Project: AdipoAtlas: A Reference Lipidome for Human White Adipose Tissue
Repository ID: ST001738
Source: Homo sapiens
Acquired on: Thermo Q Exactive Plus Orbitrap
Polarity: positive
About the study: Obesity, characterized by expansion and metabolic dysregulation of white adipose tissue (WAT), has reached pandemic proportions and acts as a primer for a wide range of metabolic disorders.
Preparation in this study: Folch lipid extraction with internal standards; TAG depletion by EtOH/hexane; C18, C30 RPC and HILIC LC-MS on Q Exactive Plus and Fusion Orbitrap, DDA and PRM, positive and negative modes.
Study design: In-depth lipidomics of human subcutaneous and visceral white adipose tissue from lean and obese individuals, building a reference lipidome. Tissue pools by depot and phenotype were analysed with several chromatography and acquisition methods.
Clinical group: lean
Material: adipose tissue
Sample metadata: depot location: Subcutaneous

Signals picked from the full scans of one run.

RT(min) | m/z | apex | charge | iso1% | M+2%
21.09 | 713.569 | 1.0e6 | 1 | 49 | 13
21.10 | 682.598 | 5.1e6 | 1 | 45 | 13
21.10 | 622.613 | 1.7e6 | 1 | 45 | 11
21.10 | 604.602 | 5.5e5 | 1 | 55 | -
21.11 | 646.649 | 7.3e5 | 1 | 48 | 14
21.12 | 101.079 | 7.3e5 | - | - | -
21.13 | 141.000 | 4.8e6 | - | - | -
21.14 | 656.582 | 6.9e5 | 1 | 45 | -
21.17 | 160.023 | 7.8e5 | - | - | -
21.21 | 223.096 | 1.5e6 | - | - | -
21.22 | 141.000 | 4.9e6 | - | - | -
21.22 | 214.084 | 1.7e6 | - | - | -
21.25 | 146.980 | 3.3e6 | - | - | -
21.25 | 164.013 | 1.1e6 | - | - | -
21.26 | 121.123 | 1.3e6 | - | - | -
21.26 | 643.619 | 1.2e6 | 1 | 28 | -
21.26 | 841.715 | 1.1e6 | - | - | -
21.28 | 214.095 | 1.4e6 | - | - | -
21.29 | 620.634 | 4.4e6 | 1 | 46 | 11
21.29 | 642.616 | 2.3e6 | - | - | -
21.31 | 118.065 | 2.0e6 | - | - | -
21.32 | 834.679 | 1.2e6 | - | - | -
21.32 | 842.718 | 6.7e5 | - | - | -
21.35 | 141.000 | 4.8e6 | - | - | -
21.35 | 160.023 | 7.9e5 | - | - | -
21.36 | 223.096 | 1.4e6 | - | - | -
21.36 | 184.073 | 7.1e5 | - | - | -
21.36 | 803.700 | 5.2e5 | - | - | -
21.38 | 835.682 | 6.1e5 | 1 | 30 | -
21.40 | 853.655 | 1.0e6 | - | - | -
21.40 | 973.656 | 5.4e5 | 1 | 50 | -
21.41 | 141.000 | 4.9e6 | - | - | -
21.41 | 177.055 | 2.9e6 | - | - | -
21.42 | 214.095 | 1.3e6 | - | - | -
21.44 | 838.183 | 8.6e5 | - | - | -
21.45 | 905.669 | 2.8e6 | 1 | 50 | 19
21.48 | 214.095 | 1.3e6 | - | - | -
21.52 | 214.084 | 1.7e6 | - | - | -
21.52 | 105.954 | 5.2e5 | - | - | -
21.53 | 869.720 | 5.9e5 | 1 | 66 | -
21.55 | 223.096 | 1.5e6 | - | - | -
21.57 | 214.084 | 1.8e6 | - | - | -
21.58 | 658.610 | 1.4e6 | 1 | 47 | 14
21.58 | 660.665 | 5.6e5 | - | - | -
21.58 | 699.589 | 5.2e5 | 1 | 49 | -
21.59 | 146.980 | 2.9e6 | - | - | -
21.59 | 636.629 | 7.8e5 | 1 | 54 | 13
21.61 | 215.089 | 1.6e6 | - | - | -
21.62 | 103.956 | 1.1e6 | - | - | -
21.64 | 895.735 | 7.1e5 | 1 | 69 | -
21.64 | 145.017 | 8.0e5 | - | - | -
21.67 | 114.092 | 1.6e6 | - | - | -
21.70 | 673.574 | 8.7e5 | 1 | 46 | -
21.71 | 146.980 | 2.9e6 | - | - | -
21.73 | 141.000 | 5.2e6 | - | - | -
21.73 | 215.089 | 1.6e6 | - | - | -
21.76 | 102.092 | 3.6e6 | - | - | -
21.76 | 672.605 | 8.5e5 | 1 | 48 | -
21.76 | 647.558 | 7.9e5 | 1 | 54 | 12
21.77 | 149.023 | 2.9e6 | - | - | -
21.77 | 146.980 | 2.7e6 | - | - | -
21.77 | 214.084 | 1.7e6 | - | - | -
21.77 | 145.017 | 8.1e5 | - | - | -
21.78 | 177.055 | 3.2e6 | - | - | -
21.79 | 125.986 | 1.1e6 | - | - | -
21.80 | 146.980 | 3.0e6 | - | - | -
21.81 | 164.013 | 1.1e6 | - | - | -
21.81 | 762.660 | 5.4e5 | 1 | 58 | -
21.82 | 737.648 | 5.0e5 | - | - | -
21.84 | 736.644 | 1.1e6 | - | - | -
21.84 | 741.600 | 1.1e6 | 1 | 51 | -
21.84 | 710.629 | 1.0e6 | 1 | 43 | -
21.84 | 715.584 | 8.7e5 | 1 | 49 | 13
21.84 | 767.615 | 7.3e5 | 1 | 51 | 15
21.84 | 757.573 | 5.3e5 | - | - | -
21.85 | 817.712 | 7.7e5 | 1 | 75 | -
21.90 | 214.095 | 1.2e6 | - | - | -
21.95 | 817.714 | 1.0e6 | - | - | -
21.95 | 793.631 | 6.7e5 | 1 | 50 | -
21.95 | 788.675 | 5.3e5 | 1 | 46 | 15
21.96 | 177.055 | 3.1e6 | - | - | -
21.96 | 146.980 | 2.7e6 | - | - | -
21.98 | 141.000 | 5.2e6 | - | - | -
22.00 | 177.055 | 3.3e6 | - | - | -
22.00 | 806.709 | 1.7e6 | - | - | -
22.00 | 217.089 | 1.3e6 | 1 | 5 | 5
22.02 | 223.096 | 1.6e6 | - | - | -
22.03 | 672.626 | 4.5e6 | 1 | 50 | 12
22.03 | 805.706 | 3.4e6 | - | - | -
22.03 | 650.644 | 2.4e6 | 1 | 42 | -
22.03 | 829.715 | 9.7e5 | 1 | 48 | -
22.03 | 403.357 | 8.5e5 | 1 | 31 | -
22.03 | 632.633 | 8.0e5 | 1 | 46 | -
22.03 | 688.600 | 6.9e5 | 1 | 34 | -
22.03 | 827.688 | 6.2e5 | 1 | 51 | 14
22.03 | 807.713 | 5.5e5 | 1 | 27 | -
22.03 | 220.934 | 7.0e5 | - | - | -
22.06 | 699.595 | 1.2e6 | 1 | 51 | 12
22.08 | 721.577 | 1.5e6 | 1 | 47 | 11
22.09 | 214.085 | 1.7e6 | - | - | -
